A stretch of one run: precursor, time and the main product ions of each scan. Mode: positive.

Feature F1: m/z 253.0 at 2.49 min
strong (>30%): 234.9 230.9 216.9 198.9
medium (5-30%): 253.0 235.0 218.9 208.9 72.2 45.7

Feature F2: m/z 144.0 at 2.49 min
strong (>30%): 135.0 134.0 127.1 126.4 125.0 116.9 116.0 89.9
medium (5-30%): 143.7

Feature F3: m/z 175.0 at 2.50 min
strong (>30%): 175.0 157.0 139.0 137.0 122.9
medium (5-30%): 164.0 140.0 136.5 125.0 121.4

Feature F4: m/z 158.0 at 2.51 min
strong (>30%): 153.0 143.0 134.9 134.0 126.0 116.9 116.0 107.0 62.1 53.5

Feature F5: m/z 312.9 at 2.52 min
strong (>30%): 299.9 296.9 294.9 276.9 269.9 245.1 221.9 207.4 205.5 178.9

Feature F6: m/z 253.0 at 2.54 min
strong (>30%): 234.9 216.9 198.9 180.9
medium (5-30%): 240.4 236.0 198.2 175.4 165.9 144.0

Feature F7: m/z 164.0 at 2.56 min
strong (>30%): 143.0 125.0 120.8 98.0
medium (5-30%): 140.9 134.0 125.5 107.0 88.9 56.1

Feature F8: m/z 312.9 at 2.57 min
strong (>30%): 312.9 308.9 294.9 276.9 273.1 261.4 260.9 258.9 244.8 140.9

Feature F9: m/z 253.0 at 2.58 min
strong (>30%): 235.0 216.9 198.9
medium (5-30%): 253.0 218.9 200.9 199.0 180.9 177.9 160.9

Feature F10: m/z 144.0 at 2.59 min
strong (>30%): 134.0 125.0 123.0 116.9 98.0 89.0 51.7
medium (5-30%): 125.2

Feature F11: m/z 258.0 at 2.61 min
strong (>30%): 255.0 253.0 234.9 213.9 208.4 190.4 187.9 184.9 166.9 125.0

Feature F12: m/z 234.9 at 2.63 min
strong (>30%): 234.9 216.9 199.9 198.9 186.9 158.2 123.0
medium (5-30%): 182.9 176.9 162.0

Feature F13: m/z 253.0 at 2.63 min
strong (>30%): 236.9 234.9 216.9 198.9
medium (5-30%): 253.0 237.0 218.9 200.9 185.9 161.9

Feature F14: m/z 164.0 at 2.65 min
strong (>30%): 153.0 143.0 134.9 134.0 125.0 89.0
medium (5-30%): 164.0 155.0 126.0 98.0

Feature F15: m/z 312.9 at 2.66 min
strong (>30%): 299.9 294.9 290.9 286.9 276.9 261.4 258.9 205.1 157.8 98.3

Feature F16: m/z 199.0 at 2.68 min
strong (>30%): 194.9 177.0 175.0 175.0 158.0 157.0 140.0 139.0 122.9 121.0

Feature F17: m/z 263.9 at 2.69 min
strong (>30%): 253.0 252.9 235.0 219.0 216.9 180.9 157.5 146.9 110.3 55.4

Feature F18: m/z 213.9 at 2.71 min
strong (>30%): 152.0 134.0 116.0 107.0 98.0
medium (5-30%): 194.9 182.9 164.0 156.0 119.9

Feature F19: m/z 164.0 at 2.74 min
strong (>30%): 146.5 139.0 139.0 136.9 134.0 125.0 108.0 107.0 99.1 98.0

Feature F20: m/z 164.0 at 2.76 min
strong (>30%): 164.0 143.0 134.0 125.0 116.0 98.0 96.7 95.3 89.4 89.0

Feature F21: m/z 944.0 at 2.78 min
strong (>30%): 944.0 669.7
medium (5-30%): 934.8
weak (<5%): 89.5

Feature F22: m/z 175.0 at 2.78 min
strong (>30%): 175.0 167.9 157.0 139.0 134.0 122.9 117.0 116.9 109.0 62.5

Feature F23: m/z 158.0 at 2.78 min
strong (>30%): 153.0 143.5 134.9 134.5 134.0 116.0 108.0 107.0 99.0 98.0

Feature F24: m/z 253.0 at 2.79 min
strong (>30%): 252.9 234.9 229.9 216.9 198.9 196.9
medium (5-30%): 233.9 199.9 117.1 46.2

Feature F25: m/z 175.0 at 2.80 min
strong (>30%): 175.0 159.0 157.0 139.0 122.9
medium (5-30%): 158.0 143.0 134.0 116.9 107.0

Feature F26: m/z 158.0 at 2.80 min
strong (>30%): 143.5 143.0 134.0 128.0 125.5 125.0 116.0 107.0 99.7 63.5

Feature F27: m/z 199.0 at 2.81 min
strong (>30%): 175.0 157.0 139.0 123.0 120.9 105.1
medium (5-30%): 126.0 118.8 107.0 78.0

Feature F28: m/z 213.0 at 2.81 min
strong (>30%): 134.0 125.0 116.0
medium (5-30%): 191.9 155.0 137.0 125.5 116.5 107.0 45.3

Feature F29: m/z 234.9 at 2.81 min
strong (>30%): 234.9 222.9 219.9 217.9 198.9 198.9 181.9 168.9 160.9 155.9

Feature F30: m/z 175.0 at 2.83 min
strong (>30%): 175.0 157.0 139.0 120.9 116.9
medium (5-30%): 143.0 126.0 122.9 116.0 98.0

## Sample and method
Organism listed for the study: Actinomyces
Acquired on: maXis
Project: ICBG Stuffs Upload
